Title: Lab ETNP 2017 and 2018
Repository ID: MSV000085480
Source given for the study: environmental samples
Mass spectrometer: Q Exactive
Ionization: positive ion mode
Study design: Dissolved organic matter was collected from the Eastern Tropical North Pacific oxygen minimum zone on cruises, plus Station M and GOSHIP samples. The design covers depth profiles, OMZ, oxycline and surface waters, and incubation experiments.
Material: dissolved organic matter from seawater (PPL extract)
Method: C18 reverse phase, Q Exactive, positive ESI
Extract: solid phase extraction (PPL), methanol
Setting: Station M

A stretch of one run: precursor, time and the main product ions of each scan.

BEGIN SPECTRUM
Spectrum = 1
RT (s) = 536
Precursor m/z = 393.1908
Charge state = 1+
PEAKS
Mz 393.1884 Int 100
Mz 375.1804 Int 19
Mz 361.1655 Int 32
Mz 343.1544 Int 29
Mz 333.1700 Int 24
Mz 319.1543 Int 19
Mz 315.1594 Int 49
Mz 301.1437 Int 28
Mz 297.1483 Int 25
Mz 283.1332 Int 29
Mz 273.1491 Int 23
Mz 269.1541 Int 26
Mz 259.1326 Int 21
Mz 255.1370 Int 28
Mz 241.1226 Int 25
Mz 229.1227 Int 19
Mz 227.1421 Int 27
Mz 217.1224 Int 21
Mz 213.1273 Int 26
Mz 209.1334 Int 19
Mz 199.1122 Int 20
Mz 185.1326 Int 23
Mz 173.0964 Int 19
Mz 171.1164 Int 26
Mz 145.1013 Int 23
Mz 133.1015 Int 18
Mz 121.1012 Int 20
Mz 83.0494 Int 21
END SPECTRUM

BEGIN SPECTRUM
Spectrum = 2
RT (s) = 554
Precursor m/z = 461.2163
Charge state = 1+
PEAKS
Mz 443.1987 Int 61
Mz 429.1925 Int 100
Mz 383.1860 Int 54
Mz 369.2092 Int 53
Mz 351.1965 Int 51
Mz 337.1795 Int 54
Mz 323.1661 Int 56
Mz 295.1685 Int 57
Mz 295.1350 Int 50
Mz 281.1538 Int 66
Mz 271.1330 Int 50
Mz 243.1369 Int 50
Mz 241.1234 Int 55
Mz 215.1065 Int 48
Mz 199.1119 Int 49
Mz 191.1068 Int 56
Mz 189.0912 Int 54
Mz 185.1330 Int 60
Mz 183.1170 Int 59
Mz 173.0962 Int 53
Mz 149.0964 Int 69
Mz 145.1013 Int 58
Mz 123.0805 Int 49
Mz 121.1013 Int 77
Mz 107.0854 Int 49
Mz 95.0493 Int 69
Mz 93.0698 Int 61
Mz 91.0543 Int 59
END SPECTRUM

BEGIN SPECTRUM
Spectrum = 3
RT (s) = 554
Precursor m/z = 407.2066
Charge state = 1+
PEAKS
Mz 407.2117 Int 100
Mz 389.1959 Int 19
Mz 375.1804 Int 17
Mz 357.1696 Int 17
Mz 347.1854 Int 15
Mz 329.1754 Int 25
Mz 315.1597 Int 17
Mz 311.1640 Int 12
Mz 297.1490 Int 19
Mz 287.1647 Int 18
Mz 283.1692 Int 14
Mz 273.1495 Int 11
Mz 269.1539 Int 17
Mz 269.1178 Int 11
Mz 255.1386 Int 15
Mz 241.1585 Int 11
Mz 241.1218 Int 14
Mz 229.1228 Int 11
Mz 227.1433 Int 15
Mz 227.1069 Int 12
Mz 213.1275 Int 13
Mz 209.1334 Int 13
Mz 183.1172 Int 11
Mz 159.1173 Int 11
Mz 145.1016 Int 11
Mz 133.1015 Int 11
Mz 119.0855 Int 11
Mz 109.0650 Int 11
END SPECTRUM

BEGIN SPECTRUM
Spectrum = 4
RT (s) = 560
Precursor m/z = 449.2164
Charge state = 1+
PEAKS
Mz 431.2038 Int 100
Mz 417.1896 Int 58
Mz 375.1800 Int 64
Mz 371.1848 Int 85
Mz 357.1693 Int 87
Mz 339.1591 Int 60
Mz 329.1736 Int 66
Mz 325.1798 Int 58
Mz 321.1494 Int 62
Mz 311.1648 Int 79
Mz 297.1488 Int 61
Mz 251.1424 Int 67
Mz 215.1074 Int 68
Mz 191.1075 Int 61
Mz 173.0960 Int 65
Mz 159.1175 Int 66
Mz 159.0808 Int 62
Mz 145.1015 Int 81
Mz 135.0807 Int 62
Mz 133.1015 Int 75
Mz 133.0644 Int 62
Mz 123.0806 Int 74
Mz 121.1016 Int 83
Mz 119.0858 Int 59
Mz 109.1013 Int 66
Mz 109.0648 Int 80
Mz 107.0859 Int 85
Mz 95.0857 Int 64
END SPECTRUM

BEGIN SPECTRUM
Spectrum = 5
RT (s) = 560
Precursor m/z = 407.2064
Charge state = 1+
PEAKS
Mz 389.1955 Int 68
Mz 375.1819 Int 84
Mz 357.1699 Int 77
Mz 347.1860 Int 65
Mz 329.1748 Int 100
Mz 329.1388 Int 45
Mz 315.1591 Int 60
Mz 311.1644 Int 57
Mz 297.1485 Int 80
Mz 287.1642 Int 80
Mz 283.1338 Int 47
Mz 273.1488 Int 55
Mz 269.1541 Int 95
Mz 255.1394 Int 71
Mz 227.1441 Int 67
Mz 227.1071 Int 52
Mz 213.1276 Int 48
Mz 209.1328 Int 69
Mz 185.1328 Int 57
Mz 183.1168 Int 54
Mz 173.0967 Int 55
Mz 171.1171 Int 49
Mz 157.1014 Int 59
Mz 145.1009 Int 46
Mz 121.1010 Int 45
Mz 119.0856 Int 49
Mz 109.0650 Int 45
Mz 107.0855 Int 47
END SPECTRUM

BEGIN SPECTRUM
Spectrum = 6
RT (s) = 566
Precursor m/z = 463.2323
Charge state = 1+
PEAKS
Mz 463.2367 Int 100
Mz 431.2083 Int 19
Mz 367.1900 Int 17
Mz 353.1768 Int 19
Mz 311.1659 Int 17
Mz 293.1516 Int 15
Mz 255.1375 Int 16
Mz 237.1299 Int 17
Mz 215.1067 Int 17
Mz 209.1336 Int 16
Mz 199.1113 Int 16
Mz 175.1117 Int 16
Mz 173.0962 Int 19
Mz 171.1162 Int 16
Mz 163.1113 Int 17
Mz 163.0754 Int 16
Mz 159.1175 Int 17
Mz 147.0806 Int 17
Mz 133.1013 Int 20
Mz 131.0852 Int 17
Mz 123.0803 Int 18
Mz 119.0859 Int 24
Mz 109.0650 Int 24
Mz 107.0857 Int 21
Mz 105.0697 Int 17
Mz 95.0857 Int 19
Mz 95.0492 Int 18
Mz 93.0698 Int 16
END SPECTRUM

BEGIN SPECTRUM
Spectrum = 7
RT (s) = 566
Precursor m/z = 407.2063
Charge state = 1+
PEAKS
Mz 407.2107 Int 100
Mz 389.1950 Int 25
Mz 375.1803 Int 22
Mz 357.1697 Int 28
Mz 347.1854 Int 18
Mz 339.1570 Int 15
Mz 329.1750 Int 24
Mz 315.1592 Int 30
Mz 311.1641 Int 20
Mz 297.1493 Int 27
Mz 287.1637 Int 18
Mz 283.1695 Int 20
Mz 283.1335 Int 19
Mz 279.1377 Int 16
Mz 269.1539 Int 20
Mz 255.1389 Int 31
Mz 255.1016 Int 19
Mz 227.1065 Int 16
Mz 213.1277 Int 18
Mz 209.1326 Int 18
Mz 201.0911 Int 16
Mz 189.0911 Int 15
Mz 171.1168 Int 19
Mz 159.1169 Int 17
Mz 135.0806 Int 16
Mz 121.1011 Int 16
Mz 119.0859 Int 19
Mz 107.0855 Int 21
END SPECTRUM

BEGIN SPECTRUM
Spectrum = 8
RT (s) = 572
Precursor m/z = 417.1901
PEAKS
Mz 417.1850 Int 100
Mz 399.2140 Int 6
Mz 385.1594 Int 7
Mz 373.1952 Int 6
Mz 371.2186 Int 5
Mz 367.1893 Int 7
Mz 357.1687 Int 6
Mz 339.1944 Int 6
Mz 339.1566 Int 7
Mz 325.1772 Int 5
Mz 297.1833 Int 6
Mz 297.1464 Int 6
Mz 269.1503 Int 5
Mz 251.1415 Int 5
Mz 241.1224 Int 5
Mz 237.1257 Int 5
Mz 199.1101 Int 5
Mz 185.1321 Int 5
Mz 183.1161 Int 5
Mz 171.1164 Int 5
Mz 159.1164 Int 5
Mz 145.1002 Int 5
Mz 143.0850 Int 6
Mz 133.1005 Int 7
Mz 121.1007 Int 6
Mz 119.0848 Int 6
Mz 109.1011 Int 5
Mz 107.0853 Int 6
END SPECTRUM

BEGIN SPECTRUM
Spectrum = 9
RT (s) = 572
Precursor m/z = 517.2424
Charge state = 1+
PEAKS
Mz 517.2423 Int 100
Mz 499.2285 Int 6
Mz 485.2178 Int 8
Mz 379.1898 Int 7
Mz 344.9761 Int 12
Mz 273.1385 Int 7
Mz 223.1121 Int 7
Mz 189.0915 Int 6
Mz 187.1119 Int 7
Mz 185.0960 Int 9
Mz 167.0716 Int 7
Mz 163.0281 Int 7
Mz 161.0964 Int 7
Mz 159.1167 Int 9
Mz 159.0808 Int 10
Mz 157.1009 Int 7
Mz 145.1016 Int 7
Mz 133.1013 Int 9
Mz 121.1014 Int 9
Mz 119.0856 Int 10
Mz 111.0440 Int 6
Mz 109.1013 Int 6
Mz 109.0649 Int 7
Mz 107.0851 Int 9
Mz 105.0698 Int 7
Mz 99.0441 Int 6
Mz 93.0700 Int 7
Mz 91.0542 Int 9
END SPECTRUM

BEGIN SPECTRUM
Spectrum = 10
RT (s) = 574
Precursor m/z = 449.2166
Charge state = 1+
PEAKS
Mz 449.2216 Int 100
Mz 431.2058 Int 9
Mz 417.1861 Int 16
Mz 389.1964 Int 8
Mz 357.1695 Int 8
Mz 353.1726 Int 7
Mz 329.1736 Int 7
Mz 325.1801 Int 7
Mz 311.1651 Int 10
Mz 297.1496 Int 9
Mz 293.1537 Int 10
Mz 283.1335 Int 7
Mz 269.1541 Int 7
Mz 255.1384 Int 8
Mz 229.1230 Int 8
Mz 227.1072 Int 8
Mz 209.1326 Int 8
Mz 197.1328 Int 7
Mz 189.0912 Int 7
Mz 161.0964 Int 8
Mz 159.1172 Int 8
Mz 145.1011 Int 7
Mz 133.1012 Int 7
Mz 121.1014 Int 9
Mz 119.0856 Int 13
Mz 109.1011 Int 10
Mz 109.0650 Int 8
Mz 107.0856 Int 9
END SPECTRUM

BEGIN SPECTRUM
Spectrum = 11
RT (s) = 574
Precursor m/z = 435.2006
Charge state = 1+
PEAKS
Mz 435.1970 Int 100
Mz 417.2285 Int 7
Mz 403.1692 Int 13
Mz 385.1998 Int 10
Mz 357.1671 Int 10
Mz 343.1893 Int 7
Mz 339.1952 Int 7
Mz 325.1790 Int 8
Mz 297.1481 Int 9
Mz 283.1682 Int 7
Mz 269.1530 Int 8
Mz 269.1172 Int 7
Mz 255.1369 Int 8
Mz 241.1218 Int 8
Mz 225.1276 Int 7
Mz 213.1271 Int 7
Mz 195.1168 Int 7
Mz 191.1059 Int 8
Mz 187.1114 Int 8
Mz 185.1317 Int 8
Mz 173.1320 Int 7
Mz 173.0959 Int 8
Mz 171.1167 Int 7
Mz 161.0954 Int 8
Mz 149.0955 Int 9
Mz 119.0851 Int 8
Mz 107.0853 Int 8
Mz 95.0853 Int 9
END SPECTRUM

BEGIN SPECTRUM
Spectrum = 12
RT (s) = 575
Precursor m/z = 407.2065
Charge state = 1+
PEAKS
Mz 407.2109 Int 100
Mz 375.1797 Int 30
Mz 357.1694 Int 20
Mz 347.1866 Int 23
Mz 333.1696 Int 15
Mz 329.1741 Int 30
Mz 315.1591 Int 30
Mz 311.1642 Int 20
Mz 301.1799 Int 15
Mz 297.1485 Int 28
Mz 287.1636 Int 19
Mz 269.1536 Int 26
Mz 259.1331 Int 15
Mz 255.1380 Int 25
Mz 251.1431 Int 17
Mz 241.1586 Int 16
Mz 241.1225 Int 23
Mz 227.1432 Int 16
Mz 227.1072 Int 16
Mz 213.1273 Int 16
Mz 199.1115 Int 16
Mz 171.1171 Int 17
Mz 161.0965 Int 18
Mz 159.1168 Int 16
Mz 133.1014 Int 15
Mz 119.0856 Int 18
Mz 107.0856 Int 16
Mz 93.0700 Int 15
END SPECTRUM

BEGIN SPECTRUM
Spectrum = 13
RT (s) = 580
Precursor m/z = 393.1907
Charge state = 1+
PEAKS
Mz 393.1871 Int 100
Mz 361.1641 Int 19
Mz 343.1900 Int 24
Mz 335.3033 Int 23
Mz 333.2072 Int 25
Mz 333.1690 Int 25
Mz 315.1960 Int 26
Mz 315.1587 Int 28
Mz 301.1798 Int 19
Mz 301.1430 Int 19
Mz 287.1638 Int 22
Mz 283.1696 Int 21
Mz 273.1487 Int 24
Mz 259.1332 Int 19
Mz 255.1370 Int 25
Mz 241.1224 Int 23
Mz 229.1228 Int 18
Mz 213.1279 Int 20
Mz 199.1120 Int 18
Mz 187.1118 Int 19
Mz 185.1327 Int 21
Mz 173.0962 Int 19
Mz 171.1170 Int 19
Mz 159.1169 Int 21
Mz 157.1012 Int 25
Mz 133.1012 Int 19
Mz 119.0854 Int 23
Mz 107.0856 Int 21
END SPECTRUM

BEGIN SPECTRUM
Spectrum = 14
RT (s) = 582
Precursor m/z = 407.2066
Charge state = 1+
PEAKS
Mz 407.2103 Int 100
Mz 389.2331 Int 19
Mz 389.1942 Int 24
Mz 375.1793 Int 43
Mz 357.1693 Int 32
Mz 347.1854 Int 31
Mz 329.1754 Int 34
Mz 315.1592 Int 36
Mz 311.1643 Int 19
Mz 305.1750 Int 21
Mz 297.1491 Int 26
Mz 287.1649 Int 21
Mz 283.1701 Int 21
Mz 273.1487 Int 20
Mz 269.1539 Int 34
Mz 255.1386 Int 25
Mz 245.1533 Int 29
Mz 227.1069 Int 20
Mz 217.1228 Int 21
Mz 209.1326 Int 23
Mz 195.1174 Int 19
Mz 189.0913 Int 22
Mz 177.0915 Int 19
Mz 173.0965 Int 22
Mz 171.1173 Int 23
Mz 157.1013 Int 23
Mz 133.1015 Int 22
Mz 119.0857 Int 27
END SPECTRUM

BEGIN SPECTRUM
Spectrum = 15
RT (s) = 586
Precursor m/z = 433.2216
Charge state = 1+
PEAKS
Mz 415.2105 Int 37
Mz 401.1961 Int 53
Mz 383.1860 Int 27
Mz 373.2010 Int 27
Mz 369.2067 Int 22
Mz 355.1916 Int 28
Mz 341.1745 Int 36
Mz 323.1642 Int 26
Mz 313.1794 Int 28
Mz 309.1849 Int 22
Mz 295.1697 Int 39
Mz 281.1535 Int 26
Mz 263.1435 Int 24
Mz 211.1117 Int 21
Mz 203.1063 Int 24
Mz 187.1117 Int 24
Mz 185.0966 Int 21
Mz 159.1173 Int 25
Mz 145.1015 Int 36
Mz 135.0805 Int 50
Mz 133.1013 Int 27
Mz 121.1013 Int 26
Mz 120.0892 Int 35
Mz 119.0855 Int 100
Mz 109.0649 Int 21
Mz 107.0856 Int 31
Mz 95.0856 Int 23
Mz 91.0543 Int 22
END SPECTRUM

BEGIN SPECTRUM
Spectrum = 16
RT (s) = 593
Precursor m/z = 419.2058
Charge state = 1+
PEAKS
Mz 419.2035 Int 100
Mz 401.2318 Int 8
Mz 387.1793 Int 9
Mz 369.2430 Int 9
Mz 369.2057 Int 6
Mz 359.1848 Int 10
Mz 351.2330 Int 11
Mz 341.2119 Int 6
Mz 327.1587 Int 7
Mz 323.2004 Int 7
Mz 295.1696 Int 8
Mz 281.1533 Int 9
Mz 267.1370 Int 6
Mz 243.1384 Int 6
Mz 225.1278 Int 7
Mz 183.1164 Int 6
Mz 173.0960 Int 7
Mz 161.0958 Int 7
Mz 159.0804 Int 6
Mz 149.0960 Int 7
Mz 133.1013 Int 7
Mz 123.0803 Int 6
Mz 121.1013 Int 9
Mz 119.0853 Int 7
Mz 109.0647 Int 6
Mz 107.0855 Int 9
Mz 95.0856 Int 7
Mz 93.0699 Int 6
END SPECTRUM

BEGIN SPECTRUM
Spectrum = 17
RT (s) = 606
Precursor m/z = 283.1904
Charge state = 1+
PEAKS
Mz 283.1924 Int 77
Mz 251.1642 Int 50
Mz 233.1539 Int 36
Mz 209.1532 Int 41
Mz 209.1168 Int 40
Mz 205.1588 Int 55
Mz 195.1016 Int 39
Mz 191.1430 Int 33
Mz 187.1481 Int 27
Mz 177.0912 Int 24
Mz 165.1640 Int 29
Mz 163.1482 Int 79
Mz 153.0910 Int 48
Mz 149.1328 Int 23
Mz 149.0962 Int 42
Mz 139.0753 Int 39
Mz 137.0960 Int 30
Mz 135.1167 Int 39
Mz 135.0805 Int 74
Mz 123.1168 Int 65
Mz 121.1012 Int 51
Mz 109.1012 Int 100
Mz 107.0855 Int 66
Mz 97.1012 Int 23
Mz 95.0856 Int 75
Mz 93.0699 Int 29
Mz 85.1012 Int 29
Mz 81.0701 Int 27
END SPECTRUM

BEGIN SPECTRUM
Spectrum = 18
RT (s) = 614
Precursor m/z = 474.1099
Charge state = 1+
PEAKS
Mz 474.1104 Int 39
Mz 433.0472 Int 11
Mz 415.0368 Int 71
Mz 405.1625 Int 4
Mz 367.9928 Int 4
Mz 344.9768 Int 100
Mz 326.9674 Int 4
Mz 114.0733 Int 4
Mz 91.0575 Int 65
END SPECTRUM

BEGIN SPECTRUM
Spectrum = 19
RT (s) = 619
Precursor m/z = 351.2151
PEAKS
Mz 351.2137 Int 100
Mz 333.2051 Int 11
Mz 319.1906 Int 8
Mz 301.1793 Int 10
Mz 291.1971 Int 8
Mz 273.1849 Int 8
Mz 221.1165 Int 7
Mz 217.1219 Int 9
Mz 203.1062 Int 6
Mz 199.1115 Int 7
Mz 185.1326 Int 6
Mz 173.1327 Int 8
Mz 171.1168 Int 7
Mz 161.0966 Int 6
Mz 159.1166 Int 8
Mz 157.1015 Int 6
Mz 147.1167 Int 8
Mz 145.1012 Int 9
Mz 137.0962 Int 8
Mz 133.1013 Int 10
Mz 121.1015 Int 8
Mz 119.0854 Int 11
Mz 115.0388 Int 6
Mz 109.0647 Int 8
Mz 107.0856 Int 10
Mz 105.0701 Int 6
Mz 95.0855 Int 12
Mz 81.0702 Int 11
END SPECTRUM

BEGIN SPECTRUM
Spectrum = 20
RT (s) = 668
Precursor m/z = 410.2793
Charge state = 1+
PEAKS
Mz 410.2805 Int 24
Mz 393.2656 Int 5
Mz 374.3028 Int 100
Mz 361.2377 Int 18
Mz 329.2112 Int 16
Mz 311.2010 Int 5
Mz 276.2277 Int 3
Mz 234.1470 Int 20
Mz 219.1747 Int 8
Mz 203.1268 Int 3
Mz 145.1021 Int 4
Mz 123.0799 Int 3
Mz 111.0810 Int 3
Mz 109.1016 Int 5
Mz 107.0855 Int 5
Mz 97.1010 Int 3
Mz 95.0854 Int 4
Mz 95.0490 Int 4
Mz 93.0699 Int 4
Mz 83.0857 Int 4
END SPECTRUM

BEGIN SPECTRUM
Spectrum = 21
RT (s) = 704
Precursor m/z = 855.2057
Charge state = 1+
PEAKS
Mz 855.2054 Int 100
Mz 761.2272 Int 4
Mz 752.5289 Int 4
Mz 486.7308 Int 3
Mz 374.0994 Int 5
Mz 362.0265 Int 4
Mz 361.0268 Int 4
Mz 360.0288 Int 3
Mz 359.0667 Int 3
Mz 358.0696 Int 7
Mz 357.0680 Int 10
Mz 356.0693 Int 6
Mz 355.0700 Int 5
Mz 302.0595 Int 3
Mz 301.0591 Int 7
Mz 300.0604 Int 5
Mz 287.0081 Int 9
Mz 239.0957 Int 3
Mz 207.8729 Int 3
Mz 167.0556 Int 4
Mz 91.0575 Int 18
END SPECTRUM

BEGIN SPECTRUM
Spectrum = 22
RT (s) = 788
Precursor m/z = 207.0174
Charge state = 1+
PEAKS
Mz 184.0016 Int 16
Mz 165.9909 Int 7
Mz 156.9907 Int 12
Mz 133.9746 Int 45
Mz 116.9719 Int 8
Mz 115.9641 Int 100
END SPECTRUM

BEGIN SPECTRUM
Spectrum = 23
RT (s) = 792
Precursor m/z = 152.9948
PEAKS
Mz 152.9950 Int 8
Mz 140.9756 Int 11
Mz 135.9701 Int 17
Mz 133.9746 Int 5
Mz 130.0168 Int 5
Mz 129.9790 Int 43
Mz 118.9675 Int 4
Mz 117.9595 Int 25
Mz 115.9641 Int 6
Mz 112.0179 Int 43
Mz 111.9683 Int 83
Mz 111.0203 Int 6
Mz 109.0194 Int 5
Mz 106.9630 Int 4
Mz 101.0112 Int 13
Mz 100.0144 Int 28
Mz 98.0073 Int 52
Mz 97.0096 Int 9
Mz 89.0020 Int 100
Mz 88.9524 Int 20
Mz 88.0231 Int 6
Mz 88.0043 Int 15
Mz 79.9966 Int 4
END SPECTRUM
